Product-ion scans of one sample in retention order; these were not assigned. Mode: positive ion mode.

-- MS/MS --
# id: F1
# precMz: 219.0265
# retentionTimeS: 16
[84.960,30]
[97.027,11]
[104.109,17]
[125.984,11]
[127.038,11]
[143.999,17]
[160.995,7]
[162.004,9]
[172.067,7]
[174.072,7]
[189.999,15]
[191.067,7]
[200.046,25]
[202.034,11]
[207.016,7]
[208.012,10]
[209.050,40]
[219.027,100]

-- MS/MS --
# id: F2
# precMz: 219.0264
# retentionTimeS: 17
[84.046,18]
[97.030,23]
[104.068,54]
[121.024,25]
[126.089,24]
[129.002,21]
[143.997,100]
[172.019,23]
[172.057,35]
[172.096,98]
[173.095,21]
[185.071,23]
[192.049,29]
[202.072,24]
[202.106,24]
[207.044,23]
[208.044,45]
[216.052,20]

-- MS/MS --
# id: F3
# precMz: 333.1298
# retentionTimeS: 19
[101.070,22]
[108.080,13]
[124.075,6]
[128.110,6]
[134.059,6]
[149.058,8]
[152.071,42]
[153.073,8]
[156.104,12]
[172.097,7]
[174.112,44]
[180.068,6]
[217.097,14]
[226.066,11]
[274.095,15]
[314.122,25]
[315.122,7]
[333.131,100]

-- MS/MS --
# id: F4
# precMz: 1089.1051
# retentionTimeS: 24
[135.070,2]
[150.049,1]
[150.092,90]
[151.093,8]
[158.913,1]
[168.069,5]
[168.103,100]
[169.106,10]
[215.014,2]
[319.100,2]
[365.109,1]
[470.877,2]
[611.931,1]
[678.149,2]
[701.001,1]
[708.543,1]
[757.233,1]
[927.302,1]

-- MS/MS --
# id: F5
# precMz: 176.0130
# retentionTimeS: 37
[96.993,29]
[128.946,23]
[129.015,20]
[131.051,29]
[132.873,22]
[145.029,27]
[152.012,27]
[153.001,19]
[156.963,56]
[158.004,20]
[160.078,26]
[160.998,41]
[172.967,31]
[173.035,24]
[176.015,100]

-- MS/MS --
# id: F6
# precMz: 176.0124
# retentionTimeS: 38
[81.073,58]
[84.959,39]
[85.064,32]
[88.953,34]
[99.005,21]
[106.992,100]
[132.002,37]
[140.181,34]
[147.047,37]
[156.972,47]
[157.054,44]
[158.000,66]
[166.980,35]
[173.832,34]

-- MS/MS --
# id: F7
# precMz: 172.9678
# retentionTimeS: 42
[84.960,100]
[102.970,20]
[125.935,14]
[125.984,49]
[127.991,12]
[132.006,13]
[133.979,41]
[134.943,17]
[142.980,39]
[143.995,55]
[148.979,18]
[149.941,22]
[150.014,21]
[156.961,20]
[162.982,20]
[170.959,29]
[171.042,28]
[172.969,21]

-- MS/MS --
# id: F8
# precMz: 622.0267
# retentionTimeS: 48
[247.932,7]
[264.928,7]
[287.942,6]
[289.945,9]
[290.915,9]
[343.072,6]
[349.982,12]
[392.039,6]
[396.958,6]
[424.814,7]
[455.978,6]
[475.403,6]
[478.005,6]
[484.810,6]
[492.939,6]
[515.117,8]
[531.119,6]
[622.030,100]

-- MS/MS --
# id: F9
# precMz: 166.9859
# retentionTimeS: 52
[84.960,100]
[96.087,12]
[102.970,50]
[120.079,31]
[120.983,12]
[125.984,57]
[130.960,8]
[133.983,14]
[134.011,16]
[138.027,11]
[143.844,11]
[143.970,11]
[143.997,33]
[147.032,10]
[148.074,8]
[148.973,8]
[162.002,28]
[163.008,9]

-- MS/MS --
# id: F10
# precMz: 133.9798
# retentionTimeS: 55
[88.955,23]
[123.001,21]
[124.967,30]
[125.005,83]
[133.983,100]

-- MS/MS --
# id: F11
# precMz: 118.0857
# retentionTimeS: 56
[90.952,8]
[118.086,100]

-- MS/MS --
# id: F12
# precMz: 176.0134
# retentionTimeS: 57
[96.994,33]
[106.993,30]
[111.999,38]
[115.993,32]
[117.981,24]
[124.012,40]
[125.001,28]
[130.017,22]
[130.970,38]
[134.942,34]
[149.002,24]
[152.951,29]
[156.967,57]
[158.000,52]
[158.960,28]
[160.070,30]
[166.980,23]
[176.012,100]

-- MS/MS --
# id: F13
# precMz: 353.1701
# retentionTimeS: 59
[117.051,13]
[148.075,38]
[160.077,28]
[191.102,24]
[194.954,11]
[210.918,10]
[271.868,17]
[292.909,14]
[302.916,11]
[308.859,11]
[310.122,13]
[322.112,22]
[328.001,11]
[331.018,17]
[334.897,15]
[336.851,18]
[342.407,13]
[353.172,100]

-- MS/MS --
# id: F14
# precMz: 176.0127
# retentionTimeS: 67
[106.994,44]
[116.980,26]
[133.922,47]
[138.966,40]
[143.010,23]
[147.047,22]
[154.008,15]
[156.018,35]
[156.961,85]
[158.002,100]
[158.951,26]
[172.972,23]
[173.030,22]
[176.013,49]

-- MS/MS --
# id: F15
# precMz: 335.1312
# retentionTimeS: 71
[131.979,2]
[134.036,2]
[155.024,2]
[156.019,2]
[173.058,2]
[185.066,2]
[185.997,2]
[248.983,2]
[257.095,2]
[258.893,2]
[294.923,2]
[308.905,2]
[317.031,2]
[320.131,2]
[328.285,2]
[333.100,3]
[333.159,3]
[335.131,100]

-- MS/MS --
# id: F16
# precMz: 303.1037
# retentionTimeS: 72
[87.008,11]
[139.037,12]
[142.087,12]
[156.064,16]
[190.033,13]
[215.071,14]
[219.022,15]
[222.078,12]
[235.032,19]
[237.029,26]
[245.994,13]
[259.095,20]
[261.912,15]
[262.950,15]
[264.017,20]
[272.048,12]
[301.127,65]
[303.104,100]

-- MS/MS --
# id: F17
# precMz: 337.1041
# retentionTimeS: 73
[155.031,3]
[156.047,4]
[158.993,3]
[176.073,3]
[191.071,3]
[230.292,3]
[246.031,4]
[259.043,3]
[259.071,3]
[285.175,3]
[290.114,3]
[312.922,3]
[313.033,3]
[317.929,4]
[317.988,3]
[318.127,3]
[325.998,3]
[337.105,100]

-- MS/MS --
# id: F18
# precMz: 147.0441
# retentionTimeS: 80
[74.976,9]
[119.051,23]
[122.020,4]
[128.957,9]
[129.135,8]
[130.010,22]
[130.043,8]
[136.902,9]
[137.154,7]
[138.156,5]
[147.046,100]

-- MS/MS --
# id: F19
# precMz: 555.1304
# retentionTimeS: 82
[146.059,8]
[188.070,10]
[188.954,2]
[205.094,7]
[217.047,3]
[263.022,2]
[289.083,5]
[323.145,3]
[337.101,3]
[378.080,3]
[391.048,2]
[393.078,18]
[394.082,4]
[448.135,2]
[493.074,2]
[552.130,7]
[553.152,4]
[555.129,100]

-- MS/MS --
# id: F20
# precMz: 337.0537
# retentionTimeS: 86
[81.034,2]
[83.051,2]
[86.034,2]
[105.032,5]
[158.062,2]
[159.096,4]
[175.110,2]
[177.053,2]
[191.039,2]
[226.968,2]
[233.078,2]
[237.032,4]
[261.111,2]
[269.038,3]
[295.071,2]
[319.036,3]
[335.136,3]
[337.052,100]

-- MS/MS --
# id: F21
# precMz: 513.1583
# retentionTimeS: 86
[85.032,3]
[105.035,4]
[145.031,4]
[202.111,2]
[215.064,3]
[234.967,3]
[265.061,3]
[354.167,3]
[363.161,5]
[401.148,3]
[411.234,3]
[422.098,4]
[469.167,7]
[510.153,18]
[510.654,7]
[511.181,4]
[511.226,5]
[513.158,100]

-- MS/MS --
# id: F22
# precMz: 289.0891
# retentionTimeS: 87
[83.047,6]
[127.040,19]
[129.019,4]
[144.046,4]
[145.049,3]
[177.055,4]
[188.996,3]
[218.088,3]
[224.991,6]
[229.086,6]
[231.047,5]
[231.084,11]
[248.983,6]
[251.070,4]
[282.071,3]
[285.008,7]
[285.039,4]
[289.090,100]

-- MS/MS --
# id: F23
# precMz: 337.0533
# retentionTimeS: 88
[104.017,1]
[105.035,8]
[123.073,1]
[136.078,1]
[139.073,2]
[147.039,2]
[151.935,2]
[164.073,2]
[170.084,1]
[215.011,1]
[215.090,3]
[227.071,2]
[229.056,1]
[237.009,2]
[303.131,2]
[319.036,1]
[335.180,3]
[337.053,100]

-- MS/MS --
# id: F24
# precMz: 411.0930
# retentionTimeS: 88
[105.036,6]
[127.041,6]
[136.062,10]
[145.030,17]
[152.114,6]
[162.055,8]
[174.079,7]
[177.054,45]
[199.038,32]
[233.029,23]
[278.999,6]
[325.001,9]
[340.991,6]
[367.103,6]
[387.001,10]
[409.074,100]
[409.150,35]
[411.091,74]

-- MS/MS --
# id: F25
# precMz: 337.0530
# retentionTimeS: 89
[95.054,3]
[106.035,2]
[124.078,2]
[147.051,4]
[159.135,3]
[178.061,3]
[184.106,3]
[201.068,3]
[204.066,2]
[219.013,2]
[236.953,2]
[242.046,2]
[268.039,4]
[286.052,4]
[295.921,3]
[324.080,3]
[335.050,2]
[337.053,100]

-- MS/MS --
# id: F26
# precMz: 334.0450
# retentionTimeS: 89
[100.047,14]
[105.034,100]
[123.083,14]
[137.060,20]
[149.059,59]
[150.990,14]
[153.092,19]
[155.111,16]
[177.058,21]
[180.104,16]
[184.942,15]
[189.990,14]
[215.055,15]
[273.025,22]
[285.008,17]
[297.057,64]
[312.088,17]
[331.117,14]

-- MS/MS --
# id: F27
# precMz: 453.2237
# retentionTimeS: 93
[115.055,3]
[127.038,4]
[145.026,5]
[145.051,3]
[148.077,7]
[160.076,33]
[177.055,10]
[178.091,4]
[191.117,6]
[206.045,14]
[218.082,9]
[227.098,3]
[272.130,5]
[290.137,20]
[291.147,4]
[410.184,3]
[451.193,4]
[453.224,100]

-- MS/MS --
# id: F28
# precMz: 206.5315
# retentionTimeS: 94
[100.983,13]
[105.033,100]
[119.049,16]
[121.058,10]
[122.067,11]
[133.097,11]
[144.012,11]
[150.987,10]
[159.111,11]
[162.050,10]
[173.055,19]
[177.007,19]
[178.055,11]
[181.002,22]
[182.982,10]
[184.949,11]
[189.089,10]
[195.001,15]

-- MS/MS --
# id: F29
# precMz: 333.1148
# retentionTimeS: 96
[105.033,59]
[121.103,4]
[123.045,9]
[147.026,8]
[149.061,20]
[153.130,4]
[165.035,4]
[251.061,6]
[255.074,4]
[267.000,4]
[275.115,9]
[297.029,7]
[297.061,19]
[298.060,6]
[310.045,4]
[328.990,5]
[331.111,4]
[333.115,100]

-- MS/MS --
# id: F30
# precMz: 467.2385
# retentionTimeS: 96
[147.053,4]
[160.076,24]
[163.041,9]
[174.092,4]
[177.053,5]
[178.085,7]
[205.128,5]
[218.092,4]
[237.111,4]
[269.036,5]
[284.157,4]
[287.045,11]
[311.045,5]
[322.127,4]
[327.032,5]
[423.016,4]
[465.204,7]
[467.239,100]

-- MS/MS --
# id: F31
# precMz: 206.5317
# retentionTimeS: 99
[84.965,15]
[95.046,14]
[105.033,100]
[106.037,12]
[128.984,11]
[131.085,8]
[132.983,14]
[133.066,11]
[143.003,8]
[146.997,8]
[159.082,11]
[159.114,11]
[174.990,21]
[177.009,9]
[184.970,14]
[187.106,12]
[195.016,12]
[200.983,9]

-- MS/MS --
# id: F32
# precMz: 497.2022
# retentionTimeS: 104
[85.025,6]
[95.091,5]
[105.031,7]
[121.027,5]
[121.066,6]
[127.037,6]
[147.043,5]
[177.043,6]
[177.072,5]
[178.087,5]
[229.087,5]
[233.041,6]
[315.130,5]
[334.993,6]
[396.105,5]
[479.190,5]
[495.196,6]
[497.203,100]

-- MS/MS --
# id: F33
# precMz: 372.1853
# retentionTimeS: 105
[103.040,100]
[148.058,23]
[177.054,100]
[186.009,23]
[186.111,27]
[195.066,43]
[210.017,24]
[235.117,22]
[237.066,30]
[285.110,35]
[306.057,23]
[327.159,83]
[346.999,23]
[349.672,23]
[353.128,47]
[354.882,30]
[355.159,71]
[372.182,30]

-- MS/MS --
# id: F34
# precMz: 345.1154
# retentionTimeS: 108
[145.050,9]
[151.035,7]
[158.998,6]
[163.121,7]
[165.085,7]
[165.127,6]
[172.020,7]
[177.055,6]
[181.109,7]
[224.054,8]
[237.052,6]
[259.097,6]
[279.929,7]
[283.054,6]
[284.182,7]
[304.069,7]
[320.063,6]
[345.115,100]

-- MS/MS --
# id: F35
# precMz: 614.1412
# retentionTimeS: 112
[145.064,49]
[167.065,50]
[223.133,44]
[236.110,45]
[267.124,46]
[325.067,89]
[355.080,58]
[377.062,65]
[411.030,49]
[479.095,45]
[543.861,42]
[577.155,62]
[581.124,55]
[595.167,44]
[599.142,100]
[611.181,57]
[611.216,42]
[614.136,87]

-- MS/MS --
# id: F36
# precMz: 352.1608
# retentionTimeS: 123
[85.028,61]
[105.019,96]
[109.028,20]
[127.039,56]
[135.082,15]
[145.052,72]
[159.033,18]
[177.041,15]
[193.051,17]
[219.013,31]
[231.047,64]
[249.058,76]
[272.899,18]
[287.049,18]
[299.109,19]
[305.090,100]
[319.061,23]
[347.069,28]

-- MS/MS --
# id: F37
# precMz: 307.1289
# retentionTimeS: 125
[108.043,5]
[168.066,5]
[175.008,6]
[177.005,7]
[178.082,9]
[178.127,5]
[201.010,9]
[205.102,9]
[219.127,5]
[247.104,11]
[263.899,6]
[265.127,5]
[273.082,7]
[283.934,7]
[289.120,12]
[290.122,5]
[305.156,5]
[307.128,100]

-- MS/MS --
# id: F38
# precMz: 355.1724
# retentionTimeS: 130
[92.044,7]
[133.098,5]
[137.059,5]
[142.088,6]
[149.021,8]
[158.996,5]
[191.024,5]
[193.071,5]
[221.076,5]
[233.032,7]
[263.098,8]
[279.079,6]
[295.048,5]
[306.061,5]
[336.115,11]
[337.128,10]
[342.102,6]
[355.174,100]

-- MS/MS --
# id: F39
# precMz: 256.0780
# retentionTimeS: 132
[98.974,25]
[116.985,27]
[119.087,21]
[145.104,15]
[147.085,20]
[147.118,14]
[158.996,37]
[163.111,19]
[177.005,30]
[189.127,54]
[191.019,31]
[202.989,16]
[207.136,100]
[208.137,20]
[219.017,35]
[229.055,30]
[244.998,35]
[256.079,65]

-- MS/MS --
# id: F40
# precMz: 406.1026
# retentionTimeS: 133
[85.028,30]
[97.024,9]
[153.016,15]
[177.050,11]
[200.996,9]
[237.029,13]
[253.136,9]
[303.088,9]
[304.093,8]
[325.091,8]
[331.064,8]
[341.030,9]
[342.078,9]
[343.038,8]
[361.028,10]
[377.058,19]
[395.068,20]
[406.106,100]

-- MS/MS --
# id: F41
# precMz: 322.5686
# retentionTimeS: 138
[98.976,20]
[184.063,10]
[189.005,11]
[200.043,12]
[209.030,17]
[236.035,20]
[239.076,10]
[245.039,31]
[254.043,18]
[256.039,10]
[275.041,10]
[281.090,10]
[295.055,22]
[297.080,14]
[301.111,13]
[302.052,12]
[313.072,60]
[320.064,100]

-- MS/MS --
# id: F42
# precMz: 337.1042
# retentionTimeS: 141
[122.055,6]
[142.982,5]
[150.067,5]
[158.998,5]
[165.030,5]
[175.149,5]
[177.049,6]
[196.005,6]
[222.085,6]
[260.905,5]
[261.170,5]
[263.097,5]
[271.065,9]
[275.973,6]
[294.923,15]
[296.135,7]
[321.061,5]
[337.106,100]

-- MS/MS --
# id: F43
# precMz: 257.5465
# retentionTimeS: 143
[85.027,21]
[142.031,16]
[157.026,16]
[174.031,16]
[188.025,33]
[191.021,20]
[205.050,33]
[211.059,16]
[216.075,17]
[217.048,30]
[226.066,22]
[229.050,100]
[234.953,26]
[243.065,20]
[244.069,17]
[246.042,27]
[252.949,26]
[254.043,69]

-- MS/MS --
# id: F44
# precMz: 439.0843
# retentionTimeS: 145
[85.027,24]
[95.087,13]
[105.033,13]
[127.035,15]
[133.104,16]
[135.088,13]
[156.985,13]
[203.182,16]
[222.202,13]
[274.999,13]
[293.075,14]
[344.098,13]
[384.001,15]
[395.167,16]
[397.192,21]
[437.159,16]
[437.198,20]
[439.079,100]

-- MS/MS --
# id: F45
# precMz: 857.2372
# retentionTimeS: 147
[233.122,6]
[286.043,7]
[301.069,100]
[302.077,27]
[303.086,7]
[304.093,7]
[449.162,6]
[549.123,56]
[550.093,7]
[550.130,15]
[586.038,6]
[647.131,9]
[711.180,29]
[712.189,18]
[713.138,6]
[713.192,8]
[789.191,6]
[857.226,56]

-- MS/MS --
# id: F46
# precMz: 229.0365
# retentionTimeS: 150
[87.009,27]
[105.019,30]
[105.936,28]
[114.972,34]
[131.049,50]
[145.048,25]
[159.043,47]
[170.020,28]
[175.036,100]
[176.048,56]
[187.037,56]
[194.976,40]
[201.055,25]
[203.075,41]
[211.071,39]
[213.059,86]
[214.067,43]
[219.010,28]

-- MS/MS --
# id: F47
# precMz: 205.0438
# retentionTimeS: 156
[98.974,8]
[99.979,10]
[105.033,10]
[105.069,42]
[106.073,8]
[111.045,16]
[123.037,12]
[134.986,15]
[158.927,9]
[162.043,9]
[171.048,9]
[174.039,11]
[174.792,12]
[177.008,22]
[191.024,10]
[191.978,14]
[192.052,11]
[205.042,100]

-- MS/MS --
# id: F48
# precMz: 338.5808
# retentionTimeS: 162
[107.085,8]
[145.026,12]
[154.976,11]
[181.082,8]
[197.113,10]
[203.019,12]
[209.019,10]
[221.032,14]
[271.062,100]
[272.060,25]
[285.069,8]
[303.113,8]
[309.882,10]
[315.053,15]
[318.065,28]
[327.040,11]
[329.125,8]
[331.169,9]

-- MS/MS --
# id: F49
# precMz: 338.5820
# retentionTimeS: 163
[109.103,12]
[142.987,9]
[153.021,10]
[175.076,9]
[178.064,10]
[181.036,12]
[203.039,11]
[207.137,10]
[237.029,14]
[263.011,9]
[271.061,100]
[272.061,18]
[300.080,9]
[303.011,11]
[309.081,13]
[316.076,10]
[318.063,15]
[337.048,14]

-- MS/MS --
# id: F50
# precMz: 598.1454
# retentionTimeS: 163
[97.030,25]
[171.029,28]
[197.038,31]
[207.067,46]
[231.019,31]
[271.064,93]
[272.061,53]
[293.044,41]
[294.067,29]
[303.079,29]
[331.129,26]
[337.107,100]
[363.042,32]
[378.092,31]
[433.116,57]
[534.926,29]
[541.162,25]
[596.220,32]

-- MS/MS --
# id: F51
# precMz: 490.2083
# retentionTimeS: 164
[83.046,9]
[121.101,14]
[127.040,12]
[137.099,10]
[145.034,16]
[145.045,20]
[159.035,9]
[167.072,11]
[177.054,100]
[245.051,9]
[249.058,10]
[328.156,70]
[329.155,9]
[352.034,9]
[434.915,10]
[446.873,9]
[464.868,10]
[490.212,65]

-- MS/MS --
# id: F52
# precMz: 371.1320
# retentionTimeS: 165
[133.081,5]
[173.029,4]
[175.039,13]
[187.019,5]
[207.067,14]
[253.088,5]
[267.080,13]
[281.150,5]
[285.056,5]
[285.095,76]
[286.097,16]
[288.148,5]
[318.861,7]
[327.160,12]
[328.164,6]
[352.110,6]
[354.882,7]
[371.129,100]

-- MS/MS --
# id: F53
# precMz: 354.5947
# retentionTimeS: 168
[98.973,19]
[152.988,12]
[153.017,74]
[177.052,46]
[179.028,12]
[190.025,15]
[201.008,12]
[208.030,11]
[252.048,12]
[301.067,32]
[303.089,76]
[304.084,18]
[325.076,49]
[329.046,12]
[334.080,84]
[342.088,11]
[343.085,100]
[344.081,15]

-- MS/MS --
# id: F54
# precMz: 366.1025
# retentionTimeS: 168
[153.018,34]
[161.013,12]
[170.996,6]
[177.053,33]
[201.005,7]
[219.016,9]
[237.029,10]
[251.023,7]
[261.052,7]
[269.031,7]
[301.070,14]
[303.086,57]
[304.088,12]
[325.076,65]
[334.081,67]
[335.083,7]
[343.087,100]
[344.092,9]

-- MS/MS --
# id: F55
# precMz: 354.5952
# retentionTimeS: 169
[83.049,14]
[85.030,14]
[147.000,12]
[153.020,38]
[177.058,25]
[185.008,14]
[193.089,11]
[203.027,15]
[206.995,11]
[219.018,23]
[245.033,11]
[301.065,22]
[303.089,50]
[305.064,13]
[325.075,42]
[334.078,52]
[343.089,100]
[344.031,14]

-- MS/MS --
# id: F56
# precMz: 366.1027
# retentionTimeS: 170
[85.028,12]
[153.018,44]
[177.054,23]
[203.024,10]
[207.069,12]
[219.016,17]
[237.028,17]
[261.049,10]
[286.050,16]
[301.071,52]
[302.075,11]
[303.086,50]
[325.077,61]
[333.073,23]
[334.083,57]
[335.086,10]
[342.079,9]
[343.086,100]

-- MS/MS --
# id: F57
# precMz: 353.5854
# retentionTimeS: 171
[145.021,10]
[217.050,9]
[234.987,12]
[237.027,9]
[251.059,8]
[258.047,17]
[286.042,15]
[301.037,14]
[301.068,100]
[302.078,16]
[303.015,12]
[325.074,12]
[333.071,40]
[334.081,22]
[339.943,13]
[341.075,9]
[342.074,11]
[349.054,9]

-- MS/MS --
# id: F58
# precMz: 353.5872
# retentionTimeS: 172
[103.952,6]
[203.018,8]
[207.075,7]
[209.063,6]
[234.994,8]
[237.026,19]
[245.105,7]
[258.051,17]
[286.048,15]
[287.083,7]
[291.030,10]
[301.071,100]
[302.074,9]
[318.231,6]
[318.994,10]
[324.073,9]
[333.073,16]
[342.060,11]

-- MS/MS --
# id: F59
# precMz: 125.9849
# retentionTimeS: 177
[84.961,100]
[97.006,9]
[102.954,9]
[102.972,31]
[115.970,12]

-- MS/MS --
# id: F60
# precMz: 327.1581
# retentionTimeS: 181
[81.068,15]
[157.046,16]
[163.058,16]
[185.066,13]
[199.153,13]
[239.072,15]
[245.004,14]
[245.105,37]
[251.095,18]
[255.065,21]
[271.063,15]
[272.102,23]
[280.961,15]
[285.106,28]
[297.107,42]
[304.041,14]
[307.087,15]
[327.155,100]

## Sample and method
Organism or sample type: Citrus sinensis
Instrument: maXis 4G
Preparation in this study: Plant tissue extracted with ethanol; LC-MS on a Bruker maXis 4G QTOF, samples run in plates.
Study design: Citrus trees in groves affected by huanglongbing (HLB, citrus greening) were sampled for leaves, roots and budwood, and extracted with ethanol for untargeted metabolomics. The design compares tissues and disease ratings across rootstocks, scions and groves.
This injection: hlb disease rating: 3.5; genotype: rootstock: Sour Orange; strain: Parson Brown; material: Leaf; health: Sick
Dataset: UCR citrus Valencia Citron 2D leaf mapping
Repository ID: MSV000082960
